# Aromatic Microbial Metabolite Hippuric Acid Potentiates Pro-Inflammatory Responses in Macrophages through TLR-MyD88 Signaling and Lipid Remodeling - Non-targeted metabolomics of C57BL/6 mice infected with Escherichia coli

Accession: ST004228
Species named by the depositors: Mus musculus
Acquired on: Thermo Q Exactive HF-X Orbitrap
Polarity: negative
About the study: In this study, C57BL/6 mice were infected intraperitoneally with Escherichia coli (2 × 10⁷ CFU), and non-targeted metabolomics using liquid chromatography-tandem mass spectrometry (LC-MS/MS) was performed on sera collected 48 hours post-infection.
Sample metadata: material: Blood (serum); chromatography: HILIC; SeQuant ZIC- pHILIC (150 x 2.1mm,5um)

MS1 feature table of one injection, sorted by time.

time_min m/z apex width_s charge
0.05 87.0452 5.0e6 14 -
0.07 87.0451 4.8e6 3 -
0.16 85.0295 8.2e5 7 -
0.16 76.9701 5.9e5 6 -
0.20 129.0921 3.1e6 9 -
0.22 73.0295 3.2e6 10 -
0.26 85.0295 8.9e5 6 -
0.30 87.0452 4.5e6 13 -
0.35 129.0921 3.2e6 9 -
0.35 171.1390 2.8e6 6 -
0.37 199.1704 1.3e6 19 -
0.37 166.0515 2.5e5 30 -
0.45 121.0295 5.1e6 5 -
0.45 163.1128 8.9e5 33 -
0.45 76.9700 5.8e5 17 -
0.47 87.0451 4.8e6 11 -
0.47 112.9856 3.3e6 17 -
0.52 227.2018 1.8e6 17 -
0.52 157.1216 1.3e5 10 -
0.54 73.0295 3.2e6 15 -
0.54 171.1390 3.0e6 11 -
0.56 87.0451 4.7e6 6 -
0.56 112.9856 3.3e6 13 -
0.62 129.0920 3.2e6 7 -
0.62 227.2017 1.8e6 13 -
0.62 76.9700 6.0e5 11 -
0.69 87.0452 4.7e6 6 -
0.71 75.0087 2.0e6 70 -
0.71 115.0400 9.6e5 22 -
0.75 129.0921 3.4e6 13 -
0.75 73.0295 3.4e6 13 -
0.75 171.1390 3.0e6 6 -
0.75 199.1704 1.3e6 10 -
0.77 170.9969 8.4e5 8 -
0.77 411.0899 1.6e5 57 -
0.79 166.9936 9.8e5 23 -
0.81 87.0451 5.0e6 5 -
0.81 171.1390 3.1e6 11 -
0.81 84.0091 1.5e6 59 -
0.81 76.9700 7.0e5 16 -
0.83 112.9856 3.4e6 18 -
0.83 85.0295 9.5e5 94 -
0.92 199.1704 1.4e6 16 -
0.92 170.9969 8.9e5 14 -
0.94 129.0921 3.3e6 5 -
0.96 87.0451 4.9e6 19 -
0.96 73.0295 3.3e6 7 -
0.96 172.9578 9.4e5 9 -
1.04 171.1390 3.0e6 10 -
1.09 87.0451 4.8e6 6 -
1.09 73.0295 3.5e6 52 -
1.09 85.9996 3.3e5 59 -
1.11 112.9855 3.3e6 10 -
1.11 172.9578 9.4e5 13 -
1.17 129.0920 3.2e6 15 -
1.17 213.0154 4.1e5 61 -
1.22 489.2780 1.0e6 8 1
1.22 166.9936 1.0e6 139 1
1.22 473.2829 9.2e5 7 1
1.22 240.2097 1.2e5 5 -
1.22 233.2017 9.8e4 7 -
1.24 325.1844 4.7e6 8 1
1.24 339.2000 1.7e6 8 1
1.24 293.1798 4.5e5 8 1
1.24 481.3328 1.4e5 7 -
1.24 357.1745 1.3e5 9 -
1.24 226.1940 1.1e5 6 -
1.24 283.2533 1.1e5 11 -
1.24 212.1784 1.1e5 10 -
1.26 311.1688 3.9e6 8 1
1.26 513.2757 2.0e6 7 1
1.26 341.2698 1.9e6 9 1
1.26 297.1530 1.4e6 8 1
1.26 315.1369 8.4e5 8 1
1.26 333.2566 8.1e5 7 1
1.26 283.1107 4.2e5 9 -
1.26 371.2804 3.8e5 10 1
1.26 309.1745 2.2e5 8 -
1.26 205.1704 2.1e5 6 -
1.26 367.3584 1.9e5 9 1
1.26 425.3640 1.9e5 7 -
1.26 349.2419 1.7e5 10 -
1.26 353.3063 1.4e5 9 -
1.26 423.3847 1.4e5 9 -
1.26 353.2003 1.3e5 7 -
1.26 439.1132 1.3e5 5 -
1.26 198.1626 1.2e5 9 -
1.26 439.3797 1.1e5 12 -
1.26 323.1899 1.1e5 8 -
1.26 453.3955 1.1e5 6 -
1.26 219.1859 1.1e5 6 -
1.26 66.2878 9.6e4 7 -
1.26 321.2106 9.3e4 9 -
1.28 227.2018 3.8e6 8 -
1.28 311.2957 6.8e5 8 1
1.28 297.2799 6.2e5 7 1
1.28 313.2387 5.6e5 14 -
1.28 70.8170 4.0e5 9 -
1.28 325.3114 3.6e5 8 1
1.28 279.1637 3.2e5 9 -
1.28 70.8176 3.2e5 9 -
1.28 339.2904 3.1e5 7 -
1.28 339.3270 3.0e5 9 1
1.28 353.3427 2.8e5 7 1
1.28 397.3326 2.3e5 12 -
1.28 381.3378 2.2e5 8 -
1.28 279.1274 2.2e5 7 -
1.28 281.1430 2.0e5 7 -
1.28 411.3482 1.9e5 9 -
1.28 383.3169 1.7e5 9 -
1.28 355.2493 1.7e5 12 -
1.28 381.3741 1.5e5 9 -
1.28 343.2490 1.4e5 10 -
1.28 465.4317 1.4e5 8 -
1.28 325.2751 1.3e5 14 -
1.28 395.3897 1.2e5 6 -
1.28 397.2962 1.2e5 12 -
1.28 367.2856 1.2e5 14 -
1.28 367.3219 1.2e5 9 -
1.28 409.3690 1.2e5 5 -
1.28 96.9600 1.1e5 12 -
1.30 250.1450 2.2e6 5 -
1.30 269.2488 1.9e6 8 1
1.30 297.2436 1.3e6 9 1
1.30 447.1348 9.9e5 8 1
1.30 583.3610 4.3e5 7 1
1.30 299.2592 4.0e5 14 1
1.30 184.1469 2.9e5 6 -
1.30 311.2230 2.7e5 12 -
1.30 369.3012 2.6e5 9 -
1.30 251.0962 2.3e5 8 -
1.30 355.2855 2.0e5 10 -
1.30 277.1447 1.8e5 9 -
1.30 253.2175 1.6e5 15 -
1.30 191.1548 1.5e5 8 -
1.30 339.2542 1.2e5 14 -
1.30 295.2280 1.2e5 14 -
1.30 395.3530 1.2e5 6 -
1.30 291.1603 1.1e5 10 -
1.30 425.3276 1.0e5 6 -
1.30 247.1706 9.8e4 16 -
1.32 241.2175 2.1e6 10 1
1.32 269.2124 7.1e5 9 1
1.32 414.2137 2.6e5 9 -
1.32 239.2018 1.2e5 12 -
1.32 383.2806 1.2e5 9 -
1.32 325.2386 1.2e5 10 -
1.32 267.2331 1.2e5 32 -
1.32 195.1391 9.8e4 33 -
1.34 213.1861 8.6e5 10 1
1.34 248.0802 7.6e5 17 2
1.34 283.2282 2.4e5 9 -
1.34 271.2281 2.4e5 11 -
1.34 293.1757 2.0e5 15 -
1.34 323.1501 1.5e5 9 -
1.34 327.2179 1.4e5 16 -
1.34 315.2542 1.1e5 20 -
1.34 547.3158 1.1e5 14 -
1.34 371.2442 1.1e5 15 -
1.36 219.1755 5.0e6 7 -
1.36 199.1704 2.5e6 52 -
1.36 277.1811 7.9e5 12 1
1.36 255.1970 4.9e5 7 1
1.36 241.1812 2.5e5 8 -
1.36 283.1917 2.4e5 8 -
1.36 227.1655 2.2e5 11 -
1.36 325.2020 1.9e5 9 -
1.36 297.2073 1.6e5 7 -
1.36 341.2335 1.5e5 8 -
1.36 740.4146 1.5e5 6 -
1.36 269.1761 1.4e5 15 -
1.36 353.2702 1.2e5 15 -
1.36 731.4054 1.2e5 10 -
1.36 708.4001 1.2e5 11 -
1.36 357.2649 1.1e5 12 -
1.36 369.2649 1.1e5 17 -
1.36 343.2127 9.8e4 21 -
1.36 385.2599 9.5e4 17 -
1.36 329.2336 9.5e4 17 -
1.38 347.2104 2.2e6 8 2
1.38 77.2715 7.4e5 8 -
1.38 717.4111 6.8e5 16 1
1.38 77.2723 4.8e5 8 -
1.38 711.4246 4.4e5 7 1
1.38 253.1447 3.4e5 8 -
1.38 77.3830 3.2e5 6 -
1.38 697.2926 2.9e5 7 1
1.38 709.4088 2.9e5 6 1
1.38 693.4138 2.8e5 7 -
1.38 489.2614 2.6e5 7 -
1.38 173.8588 2.4e5 8 -
1.38 209.1548 2.3e5 7 -
1.38 694.4194 2.1e5 7 -
1.38 77.3837 2.0e5 6 -
1.38 221.1548 2.0e5 14 -
1.38 433.2347 1.8e5 7 -
1.38 173.8611 1.8e5 7 -
1.38 722.3795 1.6e5 7 -
1.38 417.2401 1.6e5 8 -
1.38 163.1235 1.3e5 10 -
